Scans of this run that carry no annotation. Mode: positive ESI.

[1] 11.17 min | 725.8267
123.0398 ... 30 | 137.0553 ... 17 | 181.0825 ... 20 | 193.0805 ... 9 | 195.0980 ... 17 | 197.0764 ... 10 | 226.9496 ... 10 | 235.1270 ... 15 | 237.1069 ... 21 | 253.1036 ... 21 | 255.1203 ... 17 | 267.1179 ... 13 | 295.1514 ... 16 | 311.1435 ... 11 | 325.1589 ... 10 | 329.1534 ... 11 | 369.1858 ... 15 | 381.1829 ... 10 | 421.2210 ... 10 | 425.2112 ... 11 | 685.4322 ... 151 | 686.4342 ... 58 | 687.4388 ... 18 | 706.1495 ... 18 | 706.4846 ... 17 | 706.8124 ... 13 | 711.2147 ... 14 | 722.2225 ... 12 | 722.4877 ... 14 | 722.7185 ... 10 | 723.3741 ... 11 | 723.4626 ... 10 | 725.8270 ... 999

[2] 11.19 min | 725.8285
123.0400 ... 25 | 137.0565 ... 20 | 177.0854 ... 8 | 179.0683 ... 11 | 181.0815 ... 9 | 193.0807 ... 10 | 195.0982 ... 9 | 197.0761 ... 17 | 209.0766 ... 12 | 211.0922 ... 8 | 223.0946 ... 11 | 226.9504 ... 10 | 235.1282 ... 11 | 237.1082 ... 15 | 239.0838 ... 8 | 279.1214 ... 7 | 295.1484 ... 10 | 325.1640 ... 11 | 369.1879 ... 10 | 381.1863 ... 7 | 685.4345 ... 89 | 686.4355 ... 52 | 687.4402 ... 12 | 706.1502 ... 16 | 706.4807 ... 7 | 722.4766 ... 8 | 722.7243 ... 9 | 723.3751 ... 11 | 723.4351 ... 8 | 723.9994 ... 7 | 725.8270 ... 999

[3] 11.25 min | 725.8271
123.0415 ... 11 | 137.0572 ... 8 | 181.0815 ... 8 | 195.0972 ... 10 | 211.0910 ... 6 | 223.0915 ... 6 | 226.9487 ... 6 | 237.1078 ... 9 | 255.1182 ... 11 | 293.1322 ... 5 | 311.1411 ... 5 | 329.1558 ... 5 | 385.1782 ... 5 | 685.4334 ... 44 | 686.4367 ... 21 | 687.4382 ... 6 | 722.4725 ... 5 | 723.4717 ... 7 | 725.8267 ... 999

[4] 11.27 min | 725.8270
123.0407 ... 11 | 137.0568 ... 7 | 179.0678 ... 6 | 181.0831 ... 6 | 195.1001 ... 6 | 209.0770 ... 5 | 221.1134 ... 6 | 237.1073 ... 7 | 253.1013 ... 7 | 255.1169 ... 7 | 381.1853 ... 7 | 685.4354 ... 39 | 686.4397 ... 19 | 723.3452 ... 5 | 725.8276 ... 999

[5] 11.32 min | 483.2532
121.0612 ... 261 | 123.0399 ... 999 | 137.0558 ... 294 | 163.0706 ... 166 | 165.0504 ... 205 | 177.0865 ... 321 | 179.0648 ... 203 | 179.1049 ... 186 | 181.0809 ... 468 | 183.0617 ... 355 | 193.0817 ... 365 | 195.0992 ... 322 | 197.0777 ... 225 | 209.0766 ... 354 | 221.1123 ... 228 | 223.0920 ... 448 | 235.1313 ... 172 | 237.1091 ... 499 | 239.0890 ... 174 | 249.1086 ... 132 | 251.1257 ... 200 | 253.1025 ... 202 | 253.1413 ... 164 | 255.1187 ... 323 | 265.1043 ... 130 | 277.1401 ... 208 | 279.1522 ... 148 | 293.1357 ... 286 | 293.1715 ... 212 | 295.1526 ... 200 | 296.1524 ... 161 | 309.1300 ... 135 | 335.1795 ... 148 | 351.1785 ... 208 | 481.2586 ... 734 | 483.2503 ... 170

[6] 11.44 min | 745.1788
123.0409 ... 31 | 137.0572 ... 27 | 139.0355 ... 7 | 181.0826 ... 13 | 193.0829 ... 12 | 195.0964 ... 12 | 197.0751 ... 11 | 209.0776 ... 17 | 211.0938 ... 9 | 226.9530 ... 14 | 237.1070 ... 15 | 251.1224 ... 8 | 253.1026 ... 10 | 255.1194 ... 18 | 267.1225 ... 8 | 269.1347 ... 7 | 295.1476 ... 7 | 329.1573 ... 19 | 369.1850 ... 8 | 385.1835 ... 13 | 387.1973 ... 10 | 399.1952 ... 13 | 427.2233 ... 8 | 443.2262 ... 8 | 725.4918 ... 19 | 725.8218 ... 13 | 741.6320 ... 8 | 742.3989 ... 7 | 742.6307 ... 12 | 742.6688 ... 10 | 743.3781 ... 12 | 743.4725 ... 12 | 743.5778 ... 8 | 743.6500 ... 11 | 745.1763 ... 999

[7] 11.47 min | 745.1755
123.0419 ... 17 | 132.9875 ... 6 | 137.0566 ... 9 | 177.0904 ... 8 | 181.0815 ... 12 | 183.0609 ... 10 | 195.1010 ... 12 | 197.0780 ... 10 | 200.9487 ... 6 | 209.0759 ... 9 | 211.0923 ... 8 | 223.0969 ... 10 | 226.9507 ... 7 | 235.1277 ... 7 | 251.1234 ... 8 | 253.1092 ... 6 | 255.1190 ... 16 | 295.1538 ... 7 | 311.1433 ... 6 | 313.1595 ... 6 | 329.1577 ... 8 | 341.1568 ... 7 | 369.1880 ... 8 | 381.1881 ... 7 | 385.1781 ... 11 | 387.2009 ... 7 | 397.1795 ... 6 | 425.2128 ... 7 | 427.2329 ... 5 | 441.2103 ... 6 | 725.4885 ... 7 | 741.6594 ... 8 | 742.6603 ... 8 | 743.3851 ... 9 | 743.6165 ... 8 | 745.1767 ... 999

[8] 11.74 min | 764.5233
123.0408 ... 29 | 137.0567 ... 13 | 165.0503 ... 9 | 181.0812 ... 12 | 183.0617 ... 7 | 193.0811 ... 13 | 195.0985 ... 12 | 197.0776 ... 23 | 211.0936 ... 12 | 221.1109 ... 8 | 223.0930 ... 8 | 226.9508 ... 18 | 237.1106 ... 13 | 251.1227 ... 13 | 255.1202 ... 16 | 267.1203 ... 9 | 271.1134 ... 9 | 283.1154 ... 8 | 313.1618 ... 11 | 325.1607 ... 8 | 327.1752 ... 9 | 329.1597 ... 14 | 385.1829 ... 12 | 387.1982 ... 7 | 399.1997 ... 8 | 403.1926 ... 15 | 744.8368 ... 11 | 745.1737 ... 12 | 745.5164 ... 12 | 752.4768 ... 13 | 761.5970 ... 9 | 762.2473 ... 9 | 762.6492 ... 11 | 764.5233 ... 999

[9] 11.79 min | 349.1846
123.0381 ... 22 | 132.9865 ... 22 | 177.0866 ... 14 | 179.0669 ... 32 | 179.1032 ... 18 | 181.0837 ... 35 | 191.0669 ... 37 | 193.0825 ... 40 | 205.0839 ... 21 | 209.0760 ... 23 | 221.1153 ... 28 | 223.0948 ... 29 | 233.1142 ... 24 | 235.0936 ... 28 | 235.1349 ... 17 | 237.1113 ... 31 | 249.1451 ... 20 | 289.1380 ... 30 | 291.1245 ... 37 | 291.1557 ... 49 | 293.1366 ... 37 | 305.1732 ... 18 | 333.2091 ... 16 | 347.1452 ... 19 | 347.1772 ... 55 | 347.2155 ... 45 | 347.2532 ... 37 | 349.1829 ... 999

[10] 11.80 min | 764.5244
123.0422 ... 10 | 125.0183 ... 5 | 137.0555 ... 7 | 181.0842 ... 11 | 195.0986 ... 11 | 197.0789 ... 13 | 209.0745 ... 5 | 221.1125 ... 5 | 226.9533 ... 6 | 235.1311 ... 5 | 237.1090 ... 14 | 251.1236 ... 7 | 253.1065 ... 8 | 255.1186 ... 8 | 271.1135 ... 6 | 311.1451 ... 6 | 329.1565 ... 11 | 367.2077 ... 6 | 369.1846 ... 6 | 387.2019 ... 11 | 399.1993 ... 7 | 417.2040 ... 5 | 439.2407 ... 5 | 459.2174 ... 7 | 752.4705 ... 6 | 754.3633 ... 5 | 761.4020 ... 8 | 764.5247 ... 999

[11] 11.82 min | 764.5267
121.0604 ... 5 | 123.0410 ... 17 | 137.0567 ... 12 | 177.0862 ... 7 | 179.1036 ... 5 | 181.0834 ... 10 | 193.0822 ... 5 | 195.0992 ... 6 | 197.0764 ... 11 | 209.0791 ... 8 | 211.0905 ... 7 | 221.1136 ... 6 | 237.1127 ... 11 | 239.1226 ... 6 | 251.1278 ... 6 | 253.1037 ... 6 | 255.1200 ... 11 | 295.1487 ... 5 | 329.1561 ... 12 | 345.1526 ... 5 | 385.1840 ... 5 | 387.2006 ... 9 | 399.1969 ... 6 | 425.2099 ... 6 | 443.2243 ... 9 | 761.4070 ... 7 | 761.5079 ... 8 | 761.8557 ... 6 | 762.4788 ... 5 | 762.7684 ... 7 | 764.5252 ... 999

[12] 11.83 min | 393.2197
121.0623 ... 174 | 123.0408 ... 999 | 137.0585 ... 302 | 163.0718 ... 450 | 165.0506 ... 175 | 179.0672 ... 239 | 181.0812 ... 297 | 183.0656 ... 195 | 189.0524 ... 174 | 191.0298 ... 174 | 193.0834 ... 384 | 197.0799 ... 178 | 205.0832 ... 196 | 205.1203 ... 204 | 209.0787 ... 711 | 221.0777 ... 279 | 221.1167 ... 335 | 223.0905 ... 516 | 237.1069 ... 405 | 249.1087 ... 338 | 253.1376 ... 193 | 267.1225 ... 187 | 277.1381 ... 243 | 303.2291 ... 175 | 305.2071 ... 220 | 307.1523 ... 249 | 333.1645 ... 323 | 333.2068 ... 245 | 335.1466 ... 202 | 335.1800 ... 337 | 335.2172 ... 245 | 337.1992 ... 175 | 391.1714 ... 376 | 391.2106 ... 617 | 391.2431 ... 641 | 391.3178 ... 216

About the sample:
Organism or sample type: Mus musculus
Acquired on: maXis
Preparation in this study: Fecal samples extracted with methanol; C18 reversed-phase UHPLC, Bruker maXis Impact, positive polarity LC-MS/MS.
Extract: methanol
Material: feces
Method: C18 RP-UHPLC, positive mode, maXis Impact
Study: SEED Mouse Fecal
Accession: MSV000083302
